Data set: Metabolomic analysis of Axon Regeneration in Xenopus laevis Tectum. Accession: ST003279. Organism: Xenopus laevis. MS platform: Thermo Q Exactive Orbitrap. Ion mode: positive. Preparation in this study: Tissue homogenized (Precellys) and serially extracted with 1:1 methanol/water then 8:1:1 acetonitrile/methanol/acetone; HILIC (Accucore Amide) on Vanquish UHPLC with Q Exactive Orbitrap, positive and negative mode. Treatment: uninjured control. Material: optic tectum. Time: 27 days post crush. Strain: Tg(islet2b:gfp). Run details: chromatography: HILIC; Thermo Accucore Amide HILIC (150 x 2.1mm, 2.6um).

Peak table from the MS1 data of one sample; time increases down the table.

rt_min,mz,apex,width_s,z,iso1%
3.10,285.3271,6.6e5,4,1,22
3.10,159.0273,6.4e5,4,-,-
3.10,268.2109,6.2e5,4,-,-
3.10,520.3311,6.1e5,4,1,30
3.10,365.1561,5.9e5,4,-,-
3.10,708.4869,5.7e5,4,1,23
3.10,369.3827,5.7e5,4,-,-
3.10,444.3304,5.6e5,4,1,21
3.10,610.3696,5.6e5,4,-,-
3.10,91.0544,5.5e5,4,-,-
3.10,349.1821,5.4e5,4,-,-
3.10,750.5410,5.3e5,5,1,66
3.10,272.2938,5.2e5,4,-,-
3.10,334.2860,5.1e5,4,-,-
3.10,566.3437,5.0e5,4,-,-
3.10,234.2039,5.0e5,4,-,-
3.10,790.5357,4.9e5,7,-,-
3.10,296.2422,4.9e5,4,-,-
3.10,774.5407,4.8e5,7,1,64
3.10,522.3175,4.8e5,4,-,-
3.10,330.3144,4.8e5,4,-,-
3.10,101.1076,4.7e5,7,-,-
3.10,278.0663,4.7e5,4,-,-
3.10,597.3380,4.7e5,7,-,-
3.10,115.1229,4.7e5,5,-,-
3.10,376.3560,4.6e5,4,-,-
3.10,337.1452,4.5e5,4,-,-
3.10,409.1822,4.5e5,7,-,-
3.10,766.5371,4.4e5,8,-,-
3.10,564.3570,4.3e5,4,-,-
3.10,71.0820,4.3e5,4,-,-
3.10,748.5253,4.3e5,7,1,31
3.10,378.1969,4.2e5,6,-,-
3.10,698.4217,4.1e5,4,-,-
3.10,321.1299,4.1e5,7,1,36
3.10,553.3119,4.1e5,7,-,-
3.10,641.3637,4.1e5,4,-,-
3.10,738.5044,4.0e5,4,1,41
3.10,250.1039,4.0e5,7,-,-
3.10,220.0897,4.0e5,5,-,-
3.10,635.3644,3.9e5,4,-,-
3.10,314.3404,3.9e5,4,-,-
3.10,388.3925,3.9e5,7,-,-
3.10,362.3041,3.9e5,4,-,-
3.10,493.3118,3.8e5,5,-,-
3.10,685.3904,3.7e5,7,-,-
3.10,184.1706,3.6e5,3,-,-
3.10,302.2833,3.6e5,4,-,-
3.10,654.3955,3.6e5,4,-,-
3.10,173.1069,3.5e5,6,-,-
3.10,393.2083,3.5e5,3,-,-
3.10,838.5364,3.5e5,4,-,-
3.10,336.2361,3.4e5,4,-,-
3.10,328.2317,3.4e5,5,-,-
3.10,84.0578,3.4e5,5,-,-
3.10,587.2728,3.3e5,5,-,-
3.10,768.5521,3.3e5,8,-,-
3.10,252.1434,3.3e5,7,-,-
3.10,200.0536,3.2e5,7,-,-
3.10,393.2846,3.2e5,7,-,-
3.10,244.2264,3.2e5,4,-,-
3.10,478.2916,3.1e5,4,-,-
3.10,342.3355,3.0e5,4,-,-
3.10,400.3045,3.0e5,4,-,-
3.10,537.3383,2.9e5,5,-,-
3.10,213.1380,2.9e5,4,-,-
3.10,168.1572,2.8e5,4,-,-
3.10,631.2987,2.8e5,5,-,-
3.10,421.3158,2.8e5,4,-,-
3.10,700.5252,2.8e5,6,1,46
3.10,244.2629,2.8e5,7,-,-
3.10,277.0768,2.7e5,4,-,-
3.10,159.1124,2.7e5,7,-,-
3.10,110.0713,2.7e5,3,-,-
3.10,729.4164,2.7e5,5,-,-
3.10,313.1976,2.7e5,7,-,-
3.10,796.5395,2.6e5,4,-,-
3.10,330.1988,2.6e5,7,-,-
3.10,608.3830,2.5e5,5,-,-
3.10,336.2832,2.4e5,6,-,-
3.10,165.1382,2.4e5,8,-,-
3.10,242.2471,2.4e5,7,-,-
3.10,497.2343,2.4e5,7,-,-
3.10,543.2469,2.3e5,8,-,-
3.10,177.0878,2.3e5,4,-,-
3.10,752.5131,2.3e5,8,-,-
3.10,274.2732,2.3e5,4,-,-
3.10,728.5565,2.2e5,4,1,55
3.10,453.2081,2.2e5,7,-,-
3.10,328.3198,2.2e5,7,-,-
3.10,99.0555,2.2e5,9,-,-
3.10,550.6267,2.1e5,4,-,-
3.10,541.2606,2.1e5,6,-,-
3.10,155.1539,2.1e5,7,-,-
3.10,126.1106,2.1e5,8,-,-
3.10,371.0910,2.1e5,4,-,-
3.10,144.1379,2.0e5,8,-,-
3.10,740.5204,2.0e5,7,-,-
3.10,432.2366,2.0e5,7,-,-
3.10,111.0554,2.0e5,7,-,-
3.10,428.3719,2.0e5,5,-,-
3.10,143.1176,2.0e5,7,-,-
3.10,652.4092,1.9e5,8,-,-
3.10,564.3945,1.9e5,8,-,-
3.10,233.0779,1.9e5,7,-,-
3.10,214.2524,1.9e5,7,-,-
3.10,696.4350,1.9e5,5,-,-
3.10,336.2731,1.9e5,7,-,-
3.10,740.4611,1.9e5,5,-,-
3.10,326.2526,1.9e5,5,-,-
3.10,408.2435,1.8e5,7,-,-
3.10,437.2341,1.8e5,3,-,-
3.10,514.3143,1.8e5,8,-,-
3.10,199.1224,1.8e5,5,-,-
3.10,482.4035,1.8e5,7,-,-
3.10,138.0910,1.7e5,4,-,-
3.10,354.4082,1.7e5,7,-,-
3.10,438.3775,1.7e5,7,-,-
3.10,394.3512,1.7e5,5,-,-
3.10,742.4481,1.7e5,7,-,-
3.10,190.0858,1.7e5,8,-,-
3.10,568.3404,1.6e5,6,-,-
3.10,255.1559,1.6e5,7,-,-
3.10,359.2213,1.6e5,7,-,-
3.10,434.2654,1.5e5,7,-,-
3.10,390.3353,1.5e5,7,-,-
3.10,147.1206,1.5e5,7,-,-
3.10,137.0648,1.5e5,8,-,-
3.10,387.0859,1.4e5,7,-,-
3.10,320.2244,1.4e5,8,-,-
3.10,168.0650,1.4e5,5,-,-
3.10,536.3632,1.4e5,6,-,-
3.10,516.3878,1.4e5,5,-,-
3.10,762.5036,1.4e5,7,-,-
3.10,334.2728,1.3e5,7,-,-
3.10,581.3641,1.3e5,6,-,-
3.10,327.2997,1.3e5,9,-,-
3.10,430.3876,1.3e5,12,-,-
3.10,127.0725,1.3e5,7,-,-
3.10,708.5087,1.2e5,8,-,-
3.10,322.2941,1.2e5,8,-,-
3.10,449.2858,1.2e5,6,-,-
3.10,226.1278,1.2e5,5,-,-
3.13,79.9901,3.3e5,3,-,-
3.19,83.0594,8.0e5,9,-,-
3.24,360.3609,1.2e6,5,1,24
3.24,86.0967,6.8e5,4,-,-
3.24,282.3145,6.0e5,4,-,-
3.24,228.2677,5.9e5,6,-,-
3.24,243.1483,5.7e5,6,1,14
3.24,314.3040,5.4e5,6,-,-
3.24,313.3200,4.8e5,7,-,-
3.24,285.2889,4.6e5,7,-,-
3.24,346.3090,4.4e5,6,-,-
3.24,69.0452,4.2e5,7,-,-
3.24,348.3247,2.8e5,6,-,-
3.24,285.3271,2.8e5,5,-,-
3.24,200.1651,2.6e5,4,-,-
3.24,532.3824,2.6e5,7,-,-
3.24,352.1810,2.5e5,7,-,-
3.24,270.3144,2.2e5,6,-,-
3.24,89.7288,2.2e5,5,-,-
3.24,664.4603,2.1e5,6,-,-
3.24,229.1328,2.0e5,8,-,-
3.24,829.5538,1.9e5,6,-,-
3.24,600.3911,1.8e5,7,-,-
3.24,146.1171,1.8e5,5,-,-
3.24,334.2858,1.7e5,6,-,-
3.24,263.0880,1.7e5,8,-,-
3.24,170.1548,1.7e5,5,-,-
3.24,828.5502,1.6e5,10,-,-
3.24,520.3308,1.4e5,8,-,-
3.24,184.1703,1.4e5,6,-,-
3.24,735.5586,1.4e5,6,-,-
3.24,87.7147,1.4e5,8,-,-
3.24,87.7138,1.2e5,10,-,-
3.26,878.5658,1.1e6,6,1,55
3.26,272.1845,1.1e6,6,1,16
3.26,854.5663,9.1e5,6,1,64
3.26,778.5352,8.9e5,15,1,54
3.26,318.2909,8.9e5,6,1,20
3.26,299.3045,8.2e5,7,1,17
3.26,271.2732,7.7e5,28,-,-
3.26,818.6030,7.2e5,7,1,55
3.26,792.5873,7.0e5,8,1,56
3.26,89.6175,6.3e5,7,-,-
3.26,852.5502,5.7e5,6,1,50
3.26,794.6036,5.5e5,6,1,48
3.26,792.5512,5.0e5,7,-,-
3.26,258.2782,4.8e5,6,-,-
3.26,836.5193,4.1e5,6,1,50
3.26,233.2004,3.7e5,6,-,-
3.26,209.1641,3.5e5,7,1,20
3.26,830.5663,3.5e5,6,1,52
3.26,300.2005,3.4e5,6,-,-
3.26,195.1220,3.3e5,5,-,-
3.26,576.4084,3.1e5,7,-,-
3.26,766.5359,3.1e5,7,1,54
3.26,388.2525,2.9e5,8,-,-
3.26,346.2210,2.8e5,6,-,-
3.26,182.1898,2.8e5,7,-,-
3.26,599.3880,2.6e5,7,-,-
3.26,768.5508,2.5e5,6,-,-
3.26,620.4346,2.4e5,8,1,38
3.26,318.2780,2.3e5,8,-,-
3.26,764.5562,2.1e5,7,-,-
3.26,476.3048,2.0e5,10,-,-
3.26,89.6167,1.9e5,15,-,-
3.26,270.2781,1.8e5,7,-,-
3.26,142.1222,1.7e5,41,-,-
3.26,325.1533,1.6e5,6,-,-
3.26,353.1441,1.6e5,8,-,-
3.26,462.3479,1.6e5,9,-,-
3.26,138.0424,1.6e5,6,-,-
3.26,186.1484,1.5e5,8,-,-
3.26,242.2834,1.5e5,8,-,-
3.26,776.5558,1.5e5,7,-,-
3.26,84.2841,1.5e5,4,-,-
3.26,791.5381,1.5e5,7,-,-
3.26,775.5436,1.4e5,6,-,-
3.26,155.0752,1.4e5,8,-,-
3.26,452.2658,1.4e5,6,-,-
3.26,340.3925,1.3e5,5,-,-
3.27,198.0970,4.6e5,6,-,-
3.27,790.5715,3.3e5,7,1,67
3.27,754.5351,3.1e5,5,1,33
3.27,86.7269,2.2e5,7,-,-
3.27,86.9508,1.9e5,9,-,-
3.27,393.2845,1.5e5,10,-,-
3.27,578.9033,1.3e5,14,-,-
3.29,84.0577,8.5e5,10,-,-
3.29,530.2857,1.8e5,24,-,-
3.29,420.3303,1.3e5,23,-,-
3.33,122.0810,1.8e5,16,-,-
3.36,84.0577,9.2e5,9,-,-
3.38,100.0870,1.2e6,29,-,-
3.38,71.0245,6.5e5,88,-,-
3.38,756.5511,5.4e5,19,1,52
3.38,102.1278,4.7e5,5,-,-
3.38,772.6186,4.0e5,18,-,-
3.38,784.5822,3.5e5,22,1,71
3.38,316.3198,2.3e5,26,-,-
3.38,766.5719,1.9e5,14,-,-
3.38,88.0953,1.9e5,15,-,-
3.38,744.5510,1.6e5,23,-,-
3.38,770.6029,1.5e5,5,-,-
3.38,742.5717,1.3e5,17,-,-
3.40,718.5719,1.0e6,19,1,63
3.40,704.5197,1.0e6,15,-,-
3.40,744.5872,9.9e5,21,1,51
3.40,84.5082,9.4e5,15,-,-
3.40,81.5051,5.2e5,22,-,-
3.40,716.5560,4.5e5,18,1,47
3.40,746.5672,4.4e5,17,1,62
3.40,84.6197,3.9e5,22,-,-
3.40,788.6148,3.9e5,19,-,-
3.40,81.3930,3.6e5,14,-,-
3.40,736.5739,2.9e5,18,-,-
3.40,84.5075,2.9e5,12,-,-
3.40,554.2857,2.8e5,17,1,33
3.40,508.3014,2.4e5,24,-,-
3.40,86.7269,2.3e5,10,-,-
3.40,480.2703,1.9e5,12,-,-
3.40,346.3090,1.9e5,12,-,-
3.40,772.5819,1.8e5,15,-,-
3.40,728.5193,1.6e5,6,-,-
3.40,81.5044,1.5e5,24,-,-
3.40,780.5143,1.5e5,21,-,-
3.40,880.5804,1.3e5,6,1,61
3.40,84.6190,1.3e5,22,-,-
3.41,94.0527,1.3e5,19,-,-
3.43,718.5357,1.4e5,23,-,-
3.47,82.0421,1.5e5,102,-,-
3.47,690.5405,1.4e5,20,-,-
3.50,706.5357,1.0e6,18,1,42
3.50,214.1808,4.0e5,28,-,-
3.50,705.5231,3.5e5,20,-,-
3.50,789.6174,2.1e5,18,1,36
3.50,773.6218,2.0e5,19,-,-
3.50,83.0681,1.9e5,7,-,-
3.50,700.4520,1.6e5,6,1,31
3.52,200.1653,9.6e5,20,1,5
3.52,650.4366,5.9e5,24,-,-
3.52,102.1278,5.5e5,8,-,-
3.52,136.1116,4.3e5,22,-,-
3.52,763.5911,3.7e5,22,-,-
3.52,249.2244,2.8e5,19,-,-
3.52,620.3897,2.2e5,19,-,-
3.52,272.2766,1.6e5,9,-,-
3.52,636.4574,1.3e5,16,-,-
3.54,103.0584,1.8e5,36,-,-
3.54,149.0817,1.7e5,49,-,-
3.54,77.0713,1.6e5,70,-,-
3.54,79.0420,1.6e5,25,-,-
3.57,83.0653,1.6e5,9,-,-
3.57,902.5717,1.4e5,23,-,-
3.59,880.5087,1.0e6,20,1,49
3.59,464.3117,6.0e5,18,-,-
3.59,528.3066,3.3e5,22,1,38
3.59,883.5284,2.0e5,24,-,-
3.59,128.1431,1.9e5,20,-,-
3.59,143.0810,1.9e5,34,-,-
3.59,227.1204,1.3e5,15,-,-
3.60,219.1484,6.2e5,18,-,-
3.60,69.0452,5.5e5,32,-,-
3.60,195.1485,5.5e5,26,-,-
3.60,528.2969,4.7e5,18,1,17
3.60,139.1225,4.5e5,28,-,-
3.60,136.0501,4.5e5,105,-,-
3.60,622.4054,3.8e5,15,1,34
3.60,378.1965,2.4e5,24,-,-
3.60,210.1480,2.4e5,22,-,-
3.60,651.4399,2.1e5,25,-,-
3.60,193.1329,1.9e5,69,-,-
3.60,181.1329,1.7e5,18,-,-
3.60,186.1499,1.7e5,18,-,-
3.60,660.4208,1.6e5,22,-,-
3.60,648.4210,1.4e5,24,-,-
3.60,83.0858,1.4e5,35,-,-
3.60,621.3917,1.3e5,15,-,-
3.62,91.1134,8.4e5,22,-,-
3.62,83.0596,7.0e5,6,-,-
3.62,114.1276,2.2e5,75,-,-
3.62,101.1074,1.9e5,23,-,-
3.64,167.1537,3.1e5,16,-,-
3.66,127.1308,1.1e6,17,-,-
3.66,480.3065,6.0e5,28,1,31
3.66,104.1070,5.9e5,15,-,-
3.66,882.5251,3.3e5,19,-,-
3.66,127.1227,2.1e5,43,-,-
3.66,259.1431,2.0e5,21,-,-
3.66,504.3065,1.8e5,21,-,-
3.66,478.2910,1.8e5,19,-,-
3.66,555.3618,1.3e5,18,-,-
3.67,142.1415,2.5e5,42,-,-
3.67,124.1118,2.3e5,57,-,-
3.69,134.0808,1.5e5,26,-,-
3.74,482.3221,4.1e5,31,-,-
3.74,155.1173,3.8e5,39,-,-
3.74,236.1497,2.9e5,17,-,-
3.74,184.0726,2.0e5,9,-,-
3.76,330.3181,8.3e5,18,1,12
3.76,454.2909,3.9e5,25,1,29
3.76,452.2752,1.8e5,27,-,-
3.76,144.1378,1.8e5,44,-,-
3.81,94.0653,2.9e5,48,-,-
3.85,82.0484,6.6e5,80,-,-
3.88,545.3409,8.5e5,24,-,-
3.88,84.0577,7.5e5,27,-,-
3.88,836.5398,2.6e5,27,-,-
3.88,127.0863,2.2e5,49,-,-
3.88,571.3567,1.4e5,20,-,-
3.90,159.1122,2.0e5,22,-,-
3.92,84.0811,2.3e5,84,-,-
3.94,520.3379,7.8e5,20,1,27
3.94,146.1170,5.5e5,28,-,-
3.94,570.3532,4.4e5,22,-,-
3.94,508.3377,2.7e5,15,1,25
3.94,546.3532,1.9e5,24,1,36
3.94,546.3437,1.6e5,25,-,-
3.94,837.5432,1.5e5,25,-,-
3.94,660.4207,1.2e5,10,-,-
3.95,524.3691,9.4e5,17,1,29
3.95,80.0498,4.6e5,63,-,-
3.95,412.2077,3.3e5,27,1,28
3.95,184.0726,2.4e5,17,-,-
3.95,492.3063,2.3e5,14,1,31
3.95,508.3741,2.1e5,17,-,-
3.97,468.3065,4.4e5,14,1,23
3.97,152.0561,2.9e5,19,-,-
3.97,462.2231,1.5e5,13,-,-
3.99,250.2003,5.5e5,90,1,13
3.99,269.0869,4.7e5,21,1,12
3.99,164.0912,4.3e5,21,-,-
3.99,233.1738,2.3e5,58,-,-
3.99,148.0963,2.0e5,54,-,-
3.99,296.2419,1.6e5,53,-,-
3.99,343.2941,1.4e5,46,-,-
4.01,95.0242,6.5e5,85,-,-
4.01,222.1691,5.8e5,81,-,-
4.01,96.0558,3.6e5,94,-,-
4.01,120.0554,3.4e5,82,-,-
4.01,240.1796,2.4e5,45,-,-
4.01,156.1378,2.0e5,93,-,-
4.01,79.0295,2.0e5,98,-,-
4.01,98.0966,1.6e5,46,-,-
4.01,384.1765,1.3e5,21,-,-
4.02,143.1174,3.9e5,36,-,-
4.02,251.1843,3.5e5,81,-,-
4.02,196.1437,1.5e5,42,-,-
4.02,166.1221,1.3e5,28,-,-
4.02,542.2858,1.2e5,31,-,-
4.04,103.0948,1.7e5,45,-,-
4.04,315.2630,1.5e5,21,-,-
4.09,167.1536,3.6e5,5,-,-
4.09,85.0763,2.2e5,28,-,-
4.09,170.1282,2.1e5,32,-,-
4.09,317.2786,1.6e5,29,-,-
4.09,184.1438,1.3e5,13,-,-
4.15,86.0967,1.1e6,9,-,-
